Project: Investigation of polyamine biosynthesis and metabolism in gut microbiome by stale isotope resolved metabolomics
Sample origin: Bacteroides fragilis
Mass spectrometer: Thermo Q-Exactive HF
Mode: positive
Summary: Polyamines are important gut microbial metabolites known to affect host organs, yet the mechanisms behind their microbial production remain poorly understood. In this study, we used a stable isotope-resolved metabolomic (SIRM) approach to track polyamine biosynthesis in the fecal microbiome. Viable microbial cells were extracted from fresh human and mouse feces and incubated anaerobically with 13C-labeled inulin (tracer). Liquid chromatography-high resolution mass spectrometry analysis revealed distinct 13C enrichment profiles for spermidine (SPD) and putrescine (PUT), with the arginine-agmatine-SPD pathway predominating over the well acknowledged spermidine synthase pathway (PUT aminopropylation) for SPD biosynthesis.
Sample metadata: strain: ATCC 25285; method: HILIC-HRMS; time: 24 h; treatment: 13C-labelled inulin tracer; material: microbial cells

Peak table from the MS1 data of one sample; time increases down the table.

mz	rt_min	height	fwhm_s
114.0552	7.38	4.3e5	25
59.0612	7.39	8.5e5	28
220.1182	7.39	2.6e5	22
115.9848	7.40	1.4e6	8
116.1559	7.40	7.3e5	6
304.8707	7.40	4.3e5	6
309.1479	7.40	3.9e5	12
116.2110	7.40	3.5e5	10
116.1431	7.41	1.6e6	3
116.1580	7.41	1.2e6	5
115.7100	7.42	9.7e5	7
116.4332	7.42	9.1e5	8
116.0002	7.43	2.7e6	3
309.6660	7.43	7.2e5	16
116.0810	7.43	5.8e5	12
116.0595	7.43	5.4e5	14
236.1506	7.43	3.0e5	14
138.0526	7.43	2.2e5	9
116.0571	7.45	4.7e5	13
116.0867	7.45	4.4e5	4
619.3277	7.45	2.4e5	17
455.4111	7.45	2.3e5	11
202.0824	7.46	2.6e5	14
116.0778	7.48	2.2e6	3
273.6388	7.48	3.2e5	9
71.0692	7.49	4.1e5	17
217.1548	7.49	2.8e5	17
116.1573	7.50	8.1e5	6
304.8734	7.50	4.2e5	3
217.1184	7.50	3.7e5	19
245.1245	7.51	1.1e6	19
131.1626	7.51	3.3e5	20
470.2158	7.51	2.2e5	9
116.0669	7.52	1.9e6	9
226.1551	7.52	3.3e5	12
116.0789	7.53	1.1e6	8
116.1584	7.53	7.1e5	11
116.1418	7.56	2.2e6	4
582.3249	7.56	5.0e5	16
291.6660	7.57	3.7e5	10
